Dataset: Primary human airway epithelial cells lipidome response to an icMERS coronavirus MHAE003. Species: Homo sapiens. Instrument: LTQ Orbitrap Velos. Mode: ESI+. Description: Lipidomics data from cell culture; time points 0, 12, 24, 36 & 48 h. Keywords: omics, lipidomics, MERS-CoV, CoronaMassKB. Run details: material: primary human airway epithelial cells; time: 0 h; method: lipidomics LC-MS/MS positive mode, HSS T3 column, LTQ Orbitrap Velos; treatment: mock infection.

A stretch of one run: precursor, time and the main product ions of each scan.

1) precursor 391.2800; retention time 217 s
#Product m/z	Relative %
113.099	54
149.026	98
260.322	7
261.186	27
279.231	100
279.919	13
287.206	2
293.054	6
302.322	3
310.164	3
317.337	3
329.355	4
347.217	6
348.109	3
359.363	3
363.133	3
373.293	22
374.308	14

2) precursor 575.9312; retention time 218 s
#Product m/z	Relative %
341.219	33
350.027	29
416.108	32
478.111	53
479.526	40
496.100	36
499.421	33
503.449	31
505.887	33
516.138	31
531.772	42
532.657	87
557.105	91
557.836	100
558.547	86
559.385	55
567.186	75
567.871	28

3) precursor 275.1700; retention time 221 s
#Product m/z	Relative %
107.084	23
137.094	47
139.150	19
149.052	42
153.139	38
188.219	55
201.022	15
213.104	49
217.169	41
219.262	26
227.911	15
229.197	31
230.228	49
231.273	100
233.277	36
240.092	34

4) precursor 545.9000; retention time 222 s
#Product m/z	Relative %
378.302	17
448.215	20
461.693	12
486.086	11
487.290	18
488.395	19
497.172	21
501.300	16
510.341	21
514.581	11
516.305	16
524.243	49
524.918	10
527.389	47
528.214	100
529.165	42
536.444	34
537.620	18

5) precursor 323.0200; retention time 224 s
#Product m/z	Relative %
123.033	17
135.150	4
137.132	5
143.036	7
165.119	5
169.863	6
203.196	5
211.061	8
217.215	10
222.271	4
225.047	17
249.173	4
277.204	9
304.355	22
305.324	100
306.316	11
308.284	4
315.294	5

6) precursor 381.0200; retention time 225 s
#Product m/z	Relative %
91.995	2
106.916	3
132.154	3
164.930	3
180.139	4
181.136	2
236.814	2
278.114	3
281.131	3
282.273	3
282.878	6
316.176	2
330.875	3
336.157	9
363.004	5
381.021	100

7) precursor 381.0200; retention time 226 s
#Product m/z	Relative %
243.308	4
283.203	5
295.250	3
304.855	3
309.362	5
323.320	6
325.335	4
336.412	5
337.348	6
338.669	5
348.386	4
349.278	9
350.358	3
352.852	4
363.264	100
364.320	36
372.082	15
372.801	3

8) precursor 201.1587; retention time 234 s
#Product m/z	Relative %
72.909	2
111.115	13
113.146	3
129.853	3
145.101	2
153.195	15
157.203	1
170.123	3
171.194	100
173.134	17
183.204	74
184.226	5
185.025	3

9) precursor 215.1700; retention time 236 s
#Product m/z	Relative %
88.069	4
97.113	85
100.104	8
116.117	15
126.167	2
129.105	3
131.174	2
139.143	23
145.163	5
156.178	48
157.200	32
182.234	18
183.160	20
184.037	2
187.058	2
197.227	100
198.913	2

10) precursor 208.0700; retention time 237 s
#Product m/z	Relative %
98.096	24
103.039	2
114.091	1
123.020	1
126.091	66
132.102	18
180.078	7
180.175	2
190.122	1
208.073	100

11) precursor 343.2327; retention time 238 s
#Product m/z	Relative %
109.947	8
123.041	30
137.057	9
140.143	15
143.118	50
151.072	38
163.073	24
177.088	11
181.084	20
183.062	51
195.099	21
210.764	7
211.094	100
225.107	9
255.120	55
269.136	49
282.186	7
283.148	12

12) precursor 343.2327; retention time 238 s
#Product m/z	Relative %
123.121	14
137.183	9
143.140	100
143.831	7
181.158	15
183.141	16
211.135	63
211.855	13
255.250	49
269.220	45
271.315	9
283.265	50
296.962	6
298.092	8
311.310	18
313.388	22
325.356	27
326.377	18

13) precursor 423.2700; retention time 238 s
#Product m/z	Relative %
106.921	6
124.080	8
133.086	44
151.073	15
177.111	13
223.105	100
363.323	5

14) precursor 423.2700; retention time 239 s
#Product m/z	Relative %
209.249	1
224.134	2
285.852	1
341.704	2
359.426	3
360.310	2
365.340	1
391.441	12
393.452	3
405.426	12
406.391	8
414.923	100
415.835	2

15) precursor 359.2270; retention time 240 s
#Product m/z	Relative %
98.097	3
103.039	6
123.041	25
123.071	4
137.058	14
143.118	100
151.073	10
179.203	3
181.082	5
197.078	16
201.978	4
211.094	24
233.918	3
255.120	11
266.170	4
271.113	12
271.152	8
285.130	14

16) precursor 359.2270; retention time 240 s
#Product m/z	Relative %
123.081	4
137.109	3
143.174	100
151.089	1
179.134	2
197.198	4
211.151	9
213.217	2
227.192	3
255.250	8
271.224	11
285.286	13
299.226	1
314.351	2
327.291	5
328.808	2
341.408	6
342.328	12

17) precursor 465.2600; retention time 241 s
#Product m/z	Relative %
215.243	1
249.233	3
264.331	1
300.362	5
345.394	1
367.820	2
380.155	2
393.486	2
402.494	2
433.320	6
446.512	2
447.430	12
448.430	10
449.239	2
456.881	100
457.506	23
459.237	16
459.996	2

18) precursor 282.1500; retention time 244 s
#Product m/z	Relative %
133.049	24
133.086	18
151.059	1
177.076	25
177.112	21
221.102	3
221.150	2
265.128	100
265.172	2

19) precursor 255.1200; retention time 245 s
#Product m/z	Relative %
109.101	4
123.042	8
137.057	2
137.096	3
138.065	1
139.075	4
140.143	2
149.132	3
151.148	4
167.143	3
175.148	2
181.083	27
191.143	3
193.158	5
195.138	100
199.096	2
237.148	4
255.120	38

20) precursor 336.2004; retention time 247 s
#Product m/z	Relative %
98.060	4
123.098	50
141.099	14
143.035	5
155.204	18
183.200	5
195.206	3
215.175	9
239.221	4
243.074	2
255.299	2
289.687	4
291.215	100
292.159	2
301.270	11
304.289	3
318.343	20
319.397	30

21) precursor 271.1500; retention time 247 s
#Product m/z	Relative %
97.039	1
113.059	9
123.145	2
137.096	4
138.015	1
139.165	3
156.179	14
171.152	6
181.216	2
183.233	2
195.161	100
196.007	6
197.160	9
213.014	2
239.234	9
241.262	9
253.277	11
254.264	10

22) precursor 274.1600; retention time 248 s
#Product m/z	Relative %
101.060	36
109.065	12
111.044	37
111.080	59
113.060	92
123.117	5
147.116	16
151.111	14
165.127	12
169.122	17
175.112	20
183.138	10
193.122	100
203.106	20
211.133	65
221.117	74
239.127	95
257.138	12

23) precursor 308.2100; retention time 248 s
#Product m/z	Relative %
115.903	100
242.019	91

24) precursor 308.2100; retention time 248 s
#Product m/z	Relative %
99.113	11
137.883	6
140.148	8
157.203	6
163.214	5
166.172	11
187.191	13
192.196	4
213.271	4
219.265	11
227.223	10
234.035	23
235.260	7
245.262	55
263.206	27
276.876	8
290.292	100
291.357	24

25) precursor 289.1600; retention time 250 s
#Product m/z	Relative %
127.153	12
163.099	6
172.155	20
184.220	31
198.249	6
199.161	14
215.256	18
226.270	13
227.110	9
241.084	8
244.308	35
246.262	6
253.106	25
254.209	29
261.288	19
270.249	13
271.321	100
272.310	45

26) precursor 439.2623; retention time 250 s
#Product m/z	Relative %
231.272	3
239.219	5
306.909	3
309.369	3
327.335	2
363.378	4
365.355	3
375.264	100
379.342	5
381.377	10
383.232	10
395.426	4
407.277	17
409.371	44
410.165	5
421.431	17
422.360	7
430.488	5

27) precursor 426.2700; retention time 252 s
#Product m/z	Relative %
97.121	18
113.145	14
123.109	15
131.127	9
137.148	6
157.106	8
211.081	7
295.329	22
329.265	16
345.263	53
363.383	13
366.391	6
368.421	5
381.392	10
394.437	7
407.780	6
408.441	100
409.431	14

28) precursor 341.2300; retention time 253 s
#Product m/z	Relative %
163.073	1
165.088	18
195.099	100
209.078	2
239.125	4
241.140	3
247.166	2
265.177	1
267.120	2
271.151	36
277.177	8
289.162	1
309.203	6
341.229	41

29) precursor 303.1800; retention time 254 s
#Product m/z	Relative %
91.992	5
131.856	6
154.122	5
192.158	6
303.178	100

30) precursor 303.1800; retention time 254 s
#Product m/z	Relative %
55.912	4
139.124	5
171.138	16
181.212	10
187.206	11
195.220	23
203.250	6
213.138	8
229.100	11
240.287	23
241.139	13
245.259	10
270.319	20
271.290	100
285.235	43
286.281	36
287.155	4

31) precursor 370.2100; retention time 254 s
#Product m/z	Relative %
117.091	1
131.070	3
133.050	14
133.086	100
140.144	1
143.118	1
175.097	3
177.076	8
177.112	40
195.100	1
221.102	15
221.138	4
265.128	10
265.164	6
309.154	2
337.197	2
353.181	32
370.206	60

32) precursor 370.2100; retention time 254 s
#Product m/z	Relative %
89.078	6
133.044	6
177.149	17
221.217	7
265.272	25
309.295	3
325.320	2
338.359	3
353.331	100
354.022	3

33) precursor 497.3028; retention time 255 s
#Product m/z	Relative %
103.039	2
120.877	1
121.859	1
151.073	11
163.072	8
165.088	28
195.099	100
205.937	1
207.098	4
227.124	5
239.125	7
241.140	4
253.142	2
271.151	9
392.698	1
434.270	2
437.451	1

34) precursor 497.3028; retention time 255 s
#Product m/z	Relative %
165.166	9
195.183	33
227.081	7
239.232	13
241.267	9
271.176	58
281.249	12
315.346	7
409.461	7
421.469	13
433.381	9
437.512	6
439.536	11
465.391	100
479.432	20
480.412	8
488.254	20
488.897	10

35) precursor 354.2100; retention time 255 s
#Product m/z	Relative %
103.133	22
113.134	15
133.140	35
175.154	15
213.203	13
214.128	12
221.234	40
257.228	20
265.330	17
267.182	18
271.800	18
291.271	52
309.340	100
310.305	17
322.397	14
327.355	20
336.388	83
337.397	26

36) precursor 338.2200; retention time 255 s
#Product m/z	Relative %
121.966	85
158.080	85
160.099	100
179.197	85

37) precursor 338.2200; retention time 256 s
#Product m/z	Relative %
115.147	35
124.168	9
138.072	11
171.157	11
172.998	12
202.254	6
205.885	12
209.134	10
263.291	6
264.262	9
275.281	10
278.757	9
281.340	20
293.202	100
294.127	23
307.290	10
321.380	86
322.240	22

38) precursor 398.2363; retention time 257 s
#Product m/z	Relative %
133.151	22
177.117	25
235.288	14
257.253	17
258.012	10
271.919	21
279.348	14
329.389	18
335.360	11
338.376	38
345.135	12
353.382	52
354.400	11
362.678	23
363.419	87
366.324	22
380.341	100
381.324	33

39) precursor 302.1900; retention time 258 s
#Product m/z	Relative %
95.080	10
101.948	7
119.087	2
137.116	7
139.159	4
151.185	5
157.162	5
161.038	6
213.255	6
235.132	2
239.251	100
240.017	6
257.253	32
267.155	23
274.311	3
285.323	60
285.954	3
296.367	4

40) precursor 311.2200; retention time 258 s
#Product m/z	Relative %
140.143	6
151.072	31
165.088	26
169.047	3
181.083	2
195.098	46
197.114	20
209.114	12
211.130	2
233.150	5
237.110	4
239.161	3
241.140	85
251.161	10
253.141	2
265.176	3
279.189	3
311.218	100

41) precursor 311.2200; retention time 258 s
#Product m/z	Relative %
137.182	1
151.128	3
165.038	3
179.213	2
193.207	1
195.146	9
197.207	8
209.228	2
237.235	3
241.175	100
242.090	2
251.214	6
253.245	4
254.174	2
265.319	2
279.282	6
293.309	12
294.289	2

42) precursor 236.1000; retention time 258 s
#Product m/z	Relative %
96.133	1
103.081	3
138.158	41
138.978	2
140.172	2
158.176	1
160.194	100
161.212	4
173.215	14
176.223	5
179.142	2
201.217	2
205.231	1
206.249	1

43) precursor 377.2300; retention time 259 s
#Product m/z	Relative %
110.914	80
138.829	73
239.161	89
251.158	100
258.270	85
331.022	68
369.717	65

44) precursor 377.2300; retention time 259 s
#Product m/z	Relative %
239.288	36
251.207	100
261.287	20
278.333	18
280.014	20
285.296	17
303.161	16
304.274	14
314.353	16
317.185	20
331.361	18
332.395	43
333.368	21
341.416	29
342.229	19
345.194	19
360.324	25
368.361	16

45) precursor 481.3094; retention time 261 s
#Product m/z	Relative %
123.078	6
141.098	3
157.129	9
181.170	5
227.281	3
295.303	3
329.383	5
349.371	3
353.377	4
368.691	2
369.313	16
387.301	17
405.324	34
423.350	12
449.337	6
463.450	18
464.493	6
473.003	100

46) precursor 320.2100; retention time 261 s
#Product m/z	Relative %
99.051	9
113.134	34
127.065	9
139.176	39
167.193	8
185.190	64
187.968	5
203.253	6
209.111	9
211.099	12
227.233	10
235.122	14
241.206	9
249.199	6
275.259	15
288.352	7
290.353	6
303.311	100

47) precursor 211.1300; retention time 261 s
#Product m/z	Relative %
113.056	1
139.091	17
141.162	1
147.139	40
149.168	3
151.176	13
153.159	7
165.209	7
165.926	1
169.094	8
169.858	1
175.179	14
183.143	1
193.204	100
193.918	17

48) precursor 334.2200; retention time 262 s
#Product m/z	Relative %
97.103	15
112.970	8
115.134	8
125.096	10
137.125	9
141.150	4
143.164	4
157.162	5
187.149	4
213.230	10
239.284	6
253.069	6
271.239	100
289.235	20
299.308	8
302.294	4
316.361	37
317.303	31

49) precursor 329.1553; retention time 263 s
#Product m/z	Relative %
123.105	12
137.057	41
138.059	8
165.195	6
179.217	3
181.154	27
183.178	36
195.194	21
197.169	39
197.939	3
225.255	3
253.222	4
255.227	100
256.188	4
269.227	6
271.290	5
297.287	6
312.322	7

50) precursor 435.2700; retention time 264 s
#Product m/z	Relative %
187.178	68
213.158	20
323.137	26
329.393	27
338.216	32
345.240	29
346.381	19
347.395	23
361.356	60
372.354	25
382.350	18
383.817	18
389.435	25
390.335	18
403.470	52
417.483	83
418.440	31
426.759	100

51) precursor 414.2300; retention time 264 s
#Product m/z	Relative %
89.082	3
133.126	13
175.148	1
177.149	6
221.168	17
265.288	7
281.280	1
309.300	17
353.361	4
369.393	1
382.385	1
397.358	100
398.368	2

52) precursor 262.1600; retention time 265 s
#Product m/z	Relative %
111.116	7
113.141	4
124.052	2
127.136	9
139.141	3
140.184	2
141.126	2
143.186	2
173.216	3
183.947	2
185.179	8
187.061	3
217.242	100
218.192	8
227.199	42
227.917	2
244.251	29
245.208	42

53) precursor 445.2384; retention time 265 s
#Product m/z	Relative %
123.123	6
137.099	13
181.102	37
183.120	9
195.176	66
237.184	13
239.201	14
253.210	67
255.177	12
295.280	7
311.312	37
313.297	44
371.380	100
385.329	7
413.370	7
427.367	8
428.446	31
429.249	33

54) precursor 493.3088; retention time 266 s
#Product m/z	Relative %
157.129	8
169.205	8
187.209	100
269.235	8
271.294	8
287.305	21
329.224	8
387.406	14
399.390	8
401.390	10
417.393	24
419.379	28
435.420	18
461.487	34
475.469	48
476.415	19
481.748	18
487.302	16

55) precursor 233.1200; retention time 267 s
#Product m/z	Relative %
121.028	3
149.060	72
177.091	1
205.122	100
233.117	82

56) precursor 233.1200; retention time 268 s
#Product m/z	Relative %
149.136	22
149.859	2
187.229	1
205.191	100
205.982	11
215.245	5
216.129	1

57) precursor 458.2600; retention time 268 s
#Product m/z	Relative %
133.060	12
177.141	12
221.239	11
253.320	1
265.263	16
266.142	1
309.326	11
326.347	1
351.354	1
353.341	21
370.447	1
384.460	2
397.431	6
398.362	3
423.404	3
440.537	6
441.436	100

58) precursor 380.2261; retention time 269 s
#Product m/z	Relative %
109.092	14
111.125	8
113.122	18
115.134	14
123.159	11
141.136	6
144.020	6
165.129	12
167.162	8
171.118	11
306.365	32
308.385	6
317.387	27
334.788	9
336.345	9
348.430	10
362.420	100
363.423	21

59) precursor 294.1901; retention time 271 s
#Product m/z	Relative %
101.115	14
131.126	6
147.180	21
180.021	28
185.848	6
189.181	7
193.935	46
206.144	10
208.865	8
224.256	6
231.174	9
236.194	23
242.873	10
249.215	35
253.124	8
260.208	6
276.259	100
290.013	5

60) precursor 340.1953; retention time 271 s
#Product m/z	Relative %
100.892	67
106.920	100
145.833	76
192.922	78
235.748	74
283.853	85
312.338	74
333.879	74

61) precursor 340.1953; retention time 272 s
#Product m/z	Relative %
147.174	10
162.089	6
170.208	7
206.211	6
240.181	7
252.283	9
270.279	6
280.343	6
282.279	12
289.089	9
295.293	67
296.157	10
304.340	6
305.283	13
308.309	14
309.343	7
322.391	100
323.253	24

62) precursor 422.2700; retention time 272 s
#Product m/z	Relative %
109.146	8
113.102	16
123.101	19
134.980	6
157.171	8
187.173	10
241.301	15
273.745	8
340.248	10
341.323	98
342.076	6
359.266	100
376.447	8
377.410	33
390.389	9
404.478	74
405.361	14
413.894	13

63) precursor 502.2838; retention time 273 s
#Product m/z	Relative %
131.111	2
133.097	16
177.203	13
221.255	15
223.266	1
265.250	8
267.259	2
309.301	17
311.323	1
353.318	12
397.409	22
428.434	2
441.453	4
442.539	1
467.455	3
483.872	1
485.405	100
486.383	2

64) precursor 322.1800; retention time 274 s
#Product m/z	Relative %
94.860	27
116.049	25
138.990	25
245.131	32
254.181	24
295.993	27
322.182	100

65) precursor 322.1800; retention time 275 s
#Product m/z	Relative %
99.036	8
115.134	9
125.106	16
138.081	32
154.835	9
181.222	30
199.238	8
208.264	12
213.182	6
225.169	8
234.225	27
241.306	30
249.264	16
258.099	20
277.287	28
280.173	18
287.335	100
305.308	64

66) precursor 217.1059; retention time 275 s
#Product m/z	Relative %
111.110	9
129.089	8
133.105	1
155.137	78
157.201	1
159.209	2
161.102	2
173.182	97
174.221	2
189.201	5
199.178	100

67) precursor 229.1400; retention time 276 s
#Product m/z	Relative %
99.139	7
109.111	5
113.080	5
137.149	4
139.117	3
155.150	10
156.198	5
169.190	16
170.192	4
171.192	8
173.186	5
183.178	42
184.082	5
193.179	12
201.214	8
211.211	100
212.169	14
214.270	3

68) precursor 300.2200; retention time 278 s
#Product m/z	Relative %
152.174	6
171.176	6
195.905	9
197.207	7
202.232	10
219.271	8
225.208	11
227.183	7
235.182	7
237.251	12
242.307	5
255.151	67
264.090	6
268.257	38
280.025	6
282.343	53
283.295	100
285.272	6

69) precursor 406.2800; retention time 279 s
#Product m/z	Relative %
123.114	15
139.124	10
155.146	13
157.069	11
167.128	26
171.159	9
185.235	7
251.274	9
285.201	10
291.333	10
304.298	34
309.283	62
324.700	11
325.313	75
343.250	100
361.356	12
388.342	44
389.351	15

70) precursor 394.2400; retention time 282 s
#Product m/z	Relative %
101.116	2
109.113	2
111.120	2
123.134	5
125.092	3
191.181	3
209.252	16
209.979	2
295.286	4
313.197	4
334.351	2
348.414	2
349.384	4
359.161	6
362.431	3
364.443	3
377.344	100
377.978	8

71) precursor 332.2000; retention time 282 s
#Product m/z	Relative %
131.111	4
173.217	3
181.208	3
187.217	2
201.238	2
209.151	5
211.240	10
229.255	14
231.269	2
238.211	2
241.294	2
253.228	3
255.269	3
268.061	5
269.284	100
287.241	52
300.924	3
315.283	57

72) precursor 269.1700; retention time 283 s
#Product m/z	Relative %
121.132	2
125.169	3
137.171	2
140.162	30
151.153	2
165.117	9
169.101	11
171.216	3
195.112	5
205.207	5
211.211	8
213.178	6
227.211	3
237.299	6
241.267	3
250.129	2
251.270	100
252.253	4

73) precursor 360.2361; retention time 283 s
#Product m/z	Relative %
95.109	9
137.137	6
213.196	6
229.260	11
235.298	6
240.107	16
248.285	8
262.184	7
273.325	8
280.267	15
289.351	5
298.313	57
316.262	100
323.737	7
326.233	8
329.388	8
343.405	36
344.353	9

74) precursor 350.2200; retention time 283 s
#Product m/z	Relative %
97.117	16
99.106	12
111.130	12
113.073	11
123.101	10
127.056	17
157.068	8
159.170	8
220.242	55
251.268	9
253.303	24
276.288	21
287.292	100
305.223	33
306.356	9
315.389	10
332.364	95
333.368	45
